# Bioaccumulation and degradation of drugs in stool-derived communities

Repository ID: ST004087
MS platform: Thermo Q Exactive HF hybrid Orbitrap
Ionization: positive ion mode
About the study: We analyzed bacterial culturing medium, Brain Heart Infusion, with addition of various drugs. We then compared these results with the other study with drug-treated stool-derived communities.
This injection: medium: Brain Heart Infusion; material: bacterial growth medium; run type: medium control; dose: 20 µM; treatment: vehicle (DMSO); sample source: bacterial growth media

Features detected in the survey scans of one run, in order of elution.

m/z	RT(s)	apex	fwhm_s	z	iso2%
95.0607	163	1.4e6	2	-	-
337.1606	163	1.2e6	3	-	-
422.2133	163	1.2e6	4	-	-
359.1926	163	9.9e5	4	-	-
409.2194	163	8.0e5	2	-	-
170.1652	163	7.8e5	3	-	-
327.1662	163	7.6e5	6	-	-
413.2028	163	7.3e5	3	-	-
835.4173	163	6.6e5	2	-	-
152.0568	163	6.2e5	2	-	-
290.1349	163	5.4e5	2	-	-
272.1241	163	4.6e5	2	-	-
188.0918	163	4.6e5	2	-	-
438.2349	163	4.2e5	2	-	-
430.2298	164	4.1e6	3	1	-
390.1870	164	3.8e6	2	1	-
244.6471	164	2.9e6	2	2	-
376.1716	164	2.6e6	5	-	-
528.2662	164	2.0e6	3	1	-
662.3259	164	1.7e6	4	1	-
488.2875	164	1.6e6	2	1	-
450.2560	164	1.5e6	3	-	-
868.4042	164	1.3e6	2	1	-
501.2669	164	1.2e6	3	1	-
458.2246	164	1.0e6	3	-	-
284.1969	164	9.7e5	2	-	-
471.2564	164	8.9e5	4	-	-
385.2559	164	8.3e5	8	-	-
282.1813	164	6.9e5	2	-	-
193.1316	164	6.4e5	4	-	-
223.1554	164	6.3e5	2	-	-
472.2040	164	5.6e5	2	-	-
609.2284	164	5.4e5	2	-	-
148.0427	164	4.6e5	2	-	-
608.2968	164	4.0e5	2	-	-
406.1819	164	3.7e5	2	-	-
382.1608	164	3.6e5	3	-	-
559.2358	164	3.1e5	3	-	-
357.1770	164	3.0e6	2	1	-
91.5521	164	2.2e6	3	-	-
110.0715	164	1.8e6	3	-	-
212.1758	164	1.6e6	2	-	-
91.5540	164	1.5e6	3	-	-
251.1504	164	1.3e6	3	-	-
416.2867	164	1.3e6	5	-	-
559.3273	164	1.1e6	4	1	-
393.2500	164	8.4e5	2	-	-
516.2668	164	8.1e5	3	-	-
338.1351	164	6.9e5	3	-	-
269.1244	164	6.0e5	3	-	-
387.1512	164	5.3e5	2	-	-
235.1190	164	4.7e5	11	-	-
239.1138	164	4.6e5	6	-	-
234.1238	164	4.5e5	3	-	-
91.8030	164	3.9e5	2	-	-
302.1457	164	3.6e5	2	-	-
567.2753	164	3.2e5	2	-	-
278.1240	164	3.1e5	5	-	-
275.1352	165	1.2e6	2	-	-
478.2298	165	1.2e6	2	1	-
316.1505	165	1.1e6	3	-	-
284.1220	165	7.8e5	3	-	-
64.7019	165	7.8e5	2	-	-
322.1432	165	7.6e5	2	-	-
474.3287	165	7.5e5	4	-	-
386.2035	165	6.8e5	3	-	-
430.3026	165	6.6e5	10	-	-
227.1392	165	5.3e5	4	-	-
182.9852	165	4.9e5	15	-	-
288.1664	165	4.7e5	4	-	-
388.1960	165	4.6e5	3	-	-
224.1128	165	4.4e5	4	-	-
64.7030	165	4.4e5	2	-	-
354.0788	165	4.4e5	2	-	-
476.2617	165	3.8e5	2	-	-
145.5788	165	3.1e5	2	-	-
310.1399	165	3.0e6	2	-	-
231.1107	165	1.8e6	2	-	-
157.0972	165	1.7e6	3	-	-
595.3204	165	1.6e6	2	1	-
263.1140	165	1.3e6	2	-	-
129.1023	165	1.2e6	2	-	-
375.2390	165	1.2e6	2	-	-
543.2769	165	1.1e6	2	-	-
218.1137	165	9.3e5	3	-	-
328.1979	165	9.0e5	2	-	-
562.2729	165	8.6e5	3	-	-
515.2830	165	7.9e5	7	-	-
279.1452	165	7.5e5	2	-	-
295.2494	165	7.4e5	2	-	-
272.1969	165	6.4e5	3	-	-
265.1298	165	5.6e5	4	-	-
661.2864	165	5.5e5	2	-	-
363.1865	165	4.9e5	4	-	-
611.3153	165	4.0e5	2	-	-
240.1707	165	3.8e5	2	-	-
502.3227	165	3.2e5	3	-	-
360.1873	165	3.1e5	2	-	-
336.2282	165	3.5e6	2	-	-
437.2510	165	3.2e6	5	-	-
374.6888	165	2.7e6	3	-	-
345.2498	165	2.6e6	2	-	-
360.1500	165	2.5e6	2	-	-
573.3144	165	1.9e6	3	1	-
687.3327	165	1.4e6	2	2	-
659.3357	165	1.1e6	2	-	-
158.1177	165	7.4e5	15	-	-
179.1285	165	6.8e5	5	-	-
242.1250	165	5.9e5	2	-	-
674.2995	165	5.2e5	2	-	-
326.1348	165	5.1e5	3	-	-
248.1131	165	4.1e5	3	-	-
557.2928	165	3.3e5	5	-	-
601.3195	165	3.3e5	5	-	-
142.0976	166	3.1e6	3	-	-
368.2297	166	2.5e6	2	-	-
375.1881	166	2.4e6	5	-	-
422.2495	166	1.9e6	3	-	-
357.2496	166	1.9e6	4	-	-
233.1497	166	1.8e6	2	-	-
557.3660	166	1.6e6	3	1	-
722.3176	166	1.4e6	3	1	-
357.1883	166	1.2e6	3	-	-
446.2244	166	1.2e6	2	-	-
304.1614	166	1.2e6	2	-	-
287.1171	166	1.1e6	2	-	-
432.2089	166	8.9e5	3	-	-
718.3618	166	7.1e5	2	-	-
254.6478	166	6.7e5	2	-	-
638.4237	166	6.5e5	3	-	-
125.0711	166	5.2e5	13	-	-
404.7555	166	4.3e5	2	-	-
647.3249	166	4.2e5	2	-	-
274.1764	166	3.6e5	3	-	-
218.1247	166	4.5e6	2	1	-
465.1653	166	4.1e6	2	1	-
149.0267	166	3.6e6	2	-	-
253.0933	166	2.5e6	2	-	-
383.2038	166	2.0e6	3	-	-
364.1616	166	1.9e6	2	-	-
274.0920	166	1.7e6	4	-	-
653.3622	166	1.2e6	2	1	-
499.2588	166	8.1e5	3	-	-
303.1456	166	7.9e5	2	-	-
334.1437	166	7.1e5	3	-	-
454.1932	166	6.2e5	2	-	-
253.1294	166	5.5e5	4	-	-
129.1387	166	5.3e5	2	-	-
228.6628	166	5.1e5	3	-	-
167.0528	166	4.8e5	2	-	-
174.1035	166	4.6e5	2	-	-
231.0977	167	1.9e6	2	-	-
328.6937	167	1.6e6	3	-	-
487.2166	167	1.3e6	2	-	-
361.1983	167	1.1e6	3	-	-
409.1817	167	5.1e5	5	-	-
368.1461	167	5.0e5	2	-	-
241.1296	167	4.9e5	4	-	-
230.1862	167	4.0e6	2	-	-
340.1980	167	3.4e6	3	-	-
263.1063	167	2.1e6	2	-	-
502.2511	167	1.3e6	3	-	-
423.2602	167	1.2e6	3	-	-
265.0850	167	1.1e6	3	-	-
543.2547	167	9.8e5	2	-	-
693.2489	167	9.6e5	2	-	-
524.2111	167	9.0e5	2	-	-
296.0659	167	8.6e5	2	-	-
184.0733	168	4.1e6	2	-	-
656.3800	168	3.1e6	2	1	-
389.2032	168	2.7e6	3	-	-
125.0001	168	2.7e6	2	-	-
545.3082	168	2.5e6	2	1	-
519.2293	168	2.2e6	2	1	-
252.1710	168	2.0e6	3	-	-
198.1237	168	1.7e6	2	-	-
259.2752	168	1.7e6	2	-	-
256.9530	168	1.6e6	2	-	-
64.7777	168	1.3e6	2	-	-
433.1930	168	1.0e6	3	-	-
467.2613	168	8.9e5	4	-	-
64.7787	168	8.3e5	3	-	-
290.2089	168	8.2e5	5	-	-
316.1633	168	7.9e5	2	-	-
573.2880	168	7.9e5	3	-	-
623.3159	168	7.2e5	2	-	-
98.9847	168	6.9e5	1	-	-
523.2263	168	6.2e5	3	-	-
574.1294	168	5.6e5	2	-	-
424.2195	168	5.2e5	3	-	-
359.2653	168	3.8e6	2	-	-
477.2195	168	2.1e6	2	-	-
329.1823	168	2.0e6	2	-	-
608.2958	168	1.1e6	2	-	-
227.1028	168	9.6e5	3	-	-
292.1502	168	9.4e5	2	-	-
390.7522	168	9.3e5	2	-	-
409.2441	168	9.0e5	1	-	-
440.2260	168	8.7e5	1	-	-
650.3664	168	8.4e5	4	2	-
226.1551	168	8.2e5	5	-	-
303.1552	168	8.0e5	2	-	-
245.1264	168	7.2e5	3	-	-
213.0160	168	7.1e5	1	-	-
438.2538	168	6.7e5	5	-	-
296.1603	168	6.5e5	2	-	-
394.1278	168	6.4e5	2	-	-
442.2774	168	5.8e5	7	-	-
65.0495	168	5.7e5	3	-	-
333.1660	168	5.4e5	3	-	-
109.0690	168	3.3e6	2	-	-
333.1921	168	2.8e6	3	1	-
325.0431	168	1.2e6	3	-	-
289.1509	168	1.2e6	4	-	-
61.0317	168	1.1e6	2	-	-
83.0608	168	1.1e6	2	-	-
423.2352	168	1.1e6	4	-	-
61.0326	168	7.6e5	2	-	-
297.1078	168	7.1e5	2	-	-
660.3200	168	7.1e5	2	-	-
780.4982	168	6.9e5	3	-	-
156.0769	168	6.3e5	3	-	-
430.2772	168	5.5e5	5	-	-
362.1557	169	2.4e6	3	-	-
319.1401	169	2.4e6	2	-	-
431.2138	169	1.8e6	3	-	-
588.2994	169	1.7e6	3	-	-
302.1350	169	1.5e6	3	-	-
606.2624	169	1.2e6	1	-	-
390.1984	169	1.2e6	1	-	-
239.1392	169	9.3e5	4	-	-
359.1567	169	8.4e5	1	-	-
408.1977	169	7.9e5	5	-	-
65.0485	169	7.5e5	5	-	-
531.2777	169	6.7e5	3	-	-
486.2333	169	6.6e5	3	-	-
72.0499	169	6.6e5	4	-	-
63.2034	169	6.5e5	2	-	-
98.0240	169	6.2e5	2	-	-
261.1939	169	5.8e5	3	-	-
460.3132	169	5.6e5	8	-	-
429.2902	169	4.9e5	2	-	-
72.0511	169	4.8e5	4	-	-
149.0234	169	3.3e5	15	-	-
116.0345	169	4.3e6	2	-	-
453.2457	169	1.8e6	3	-	-
199.0827	169	1.5e6	2	-	-
274.1397	169	1.2e6	6	-	-
436.2401	169	1.1e6	3	-	-
192.0867	169	1.1e6	4	-	-
398.2040	169	1.1e6	2	-	-
387.1992	169	9.7e5	2	-	-
370.2084	169	9.5e5	6	-	-
155.0427	169	9.5e5	1	-	-
70.0293	169	8.1e5	3	-	-
150.0762	169	7.7e5	2	-	-
134.0579	169	7.4e5	2	-	-
415.2271	169	6.6e5	2	-	-
299.1005	169	6.2e5	1	-	-
346.1612	169	6.0e5	2	-	-
239.1504	169	5.8e5	3	-	-
504.2301	169	5.5e5	3	-	-
448.1829	169	5.4e5	2	-	-
241.6580	169	4.5e5	2	-	-
144.0657	169	3.4e5	6	-	-
188.1758	169	4.4e6	2	-	-
631.3232	169	4.1e6	2	1	10
385.1290	169	2.9e6	2	-	-
389.2508	169	2.8e6	3	-	-
151.0793	169	2.7e6	2	-	-
201.0871	169	2.2e6	2	-	-
620.2772	169	1.8e6	2	1	-
343.1725	169	1.6e6	2	-	-
149.0576	169	1.6e6	1	-	-
248.1243	169	1.3e6	3	-	-
393.2246	169	1.2e6	3	-	-
131.0340	169	9.7e5	1	-	-
147.5563	169	7.1e5	1	-	-
74.0242	169	6.7e5	4	-	-
377.2034	169	6.5e5	1	-	-
85.0288	169	6.4e5	3	-	-
352.1979	169	5.4e5	2	-	-
367.1716	169	5.2e5	1	-	-
243.1452	169	4.7e5	2	-	-
483.2562	169	4.1e5	3	-	-
212.1034	169	3.2e5	2	-	-
343.1618	169	3.1e5	2	-	-
359.2403	170	4.0e6	4	1	-
283.6504	170	2.1e6	2	-	-
275.1253	170	2.1e6	3	-	-
428.2868	170	1.9e6	4	-	-
678.3205	170	1.9e6	2	1	-
402.2714	170	1.5e6	3	-	-
162.0761	170	1.4e6	4	-	-
189.0870	170	1.1e6	2	-	-
395.2293	170	8.0e5	2	-	-
186.1238	170	7.1e5	2	-	-
360.2243	170	6.8e5	4	-	-
264.1084	170	6.6e5	5	-	-
540.2763	170	5.8e5	2	-	-
171.0765	170	5.6e5	2	-	-
374.1558	170	5.1e5	2	-	-
476.2355	170	5.0e5	3	-	-
494.2722	170	4.3e5	2	-	-
446.2961	170	3.6e5	4	-	-
648.3188	170	3.4e5	2	-	-
159.0765	170	4.4e6	4	-	-
203.1392	170	4.0e6	2	-	-
301.1508	170	3.2e6	2	-	-
238.1551	170	2.8e6	2	-	-
282.1184	170	2.4e6	4	-	-
566.2933	170	2.3e6	2	1	-
364.1535	170	1.9e6	2	-	-
373.2560	170	1.5e6	2	-	-
379.2090	170	1.5e6	3	1	-
359.1924	170	1.3e6	2	-	-
419.1774	170	1.3e6	2	-	-
354.2139	170	1.1e6	2	-	-
218.1863	170	9.9e5	2	-	-
365.2188	170	7.6e5	2	-	-
371.2404	170	7.4e5	3	-	-
228.1708	170	7.0e5	3	-	-
391.1824	170	6.5e5	5	-	-
254.1500	170	5.8e5	2	-	-
388.2193	170	5.4e5	3	-	-
113.0712	170	5.1e5	2	-	-
442.3022	170	4.8e5	2	-	-
545.2568	170	4.4e5	2	-	-
99.3054	170	4.2e5	2	-	-
287.1716	170	3.3e5	4	-	-
326.1825	171	4.1e6	3	1	-
204.0980	171	3.1e6	2	-	-
454.3026	171	2.9e6	3	1	-
458.2243	171	2.4e6	2	1	-
227.6548	171	2.2e6	2	-	-
212.1394	171	2.0e6	2	-	-
447.2273	171	1.9e6	2	-	-
131.1293	171	1.7e6	2	-	-
415.1936	171	1.6e6	2	-	-
198.0526	171	1.6e6	2	-	-
408.2343	171	1.4e6	2	-	-
374.2033	171	6.3e5	4	-	-
238.0450	171	6.0e5	2	-	-
99.3035	171	5.8e5	2	-	-
529.2731	171	5.8e5	2	-	-
458.2977	171	5.1e5	4	-	-
189.1234	171	4.5e5	3	-	-
264.1689	171	3.7e5	3	-	-
172.1208	171	3.6e5	2	-	-
272.1241	171	3.2e5	2	-	-
318.1657	171	3.2e5	2	-	-
170.0925	171	4.2e6	2	1	-
552.2304	171	4.0e6	3	1	-
644.3074	171	3.3e6	2	1	-
274.2125	171	2.9e6	2	-	-
341.2184	171	2.5e6	3	-	-
713.4193	171	2.2e6	2	1	-
213.1711	171	1.6e6	2	-	-
315.1662	171	1.5e6	2	-	-
343.2342	171	1.4e6	4	-	-
211.1079	171	1.3e6	2	-	-
511.2506	171	1.3e6	3	1	-
533.2682	171	9.8e5	2	2	-
131.3327	171	6.0e5	4	-	-
173.0211	171	4.5e5	2	-	-
473.3089	171	3.5e5	4	-	-
334.1610	171	3.8e6	2	-	-
290.1348	171	3.6e6	2	1	-
723.3651	171	2.4e6	2	3	-
319.1501	171	9.4e5	2	-	-
679.6847	171	8.0e5	3	3	-
385.2200	171	7.3e5	2	-	-
434.2244	171	6.8e5	2	-	-
157.1337	171	6.1e5	2	-	-
251.6529	171	5.1e5	2	-	-
427.2303	171	4.9e5	5	-	-
131.3359	171	4.7e5	2	-	-
680.6869	171	4.4e5	2	-	-
272.1970	171	4.3e5	4	-	-
356.7218	171	3.1e5	3	-	-
252.1079	172	3.4e6	5	-	-
442.7477	172	2.2e6	2	2	-
463.2037	172	2.1e6	3	1	30
234.0973	172	1.8e6	5	-	-
387.1875	172	1.8e6	2	-	-
443.2182	172	1.7e6	2	2	-
278.1349	172	1.4e6	3	-	-
450.2573	172	1.4e6	2	-	-
348.0706	172	1.4e6	3	-	-
502.2988	172	1.3e6	3	-	-
351.2028	172	1.3e6	3	-	-
428.2142	172	1.1e6	4	-	-
288.2280	172	8.9e5	2	-	-
507.2690	172	7.8e5	2	-	-
287.1174	172	7.5e5	2	-	-
423.2227	172	6.3e5	2	-	-
488.2834	172	5.8e5	3	-	-
268.1656	172	5.6e5	2	-	-
369.7290	172	4.7e5	2	-	-
395.7450	172	4.7e5	2	-	-
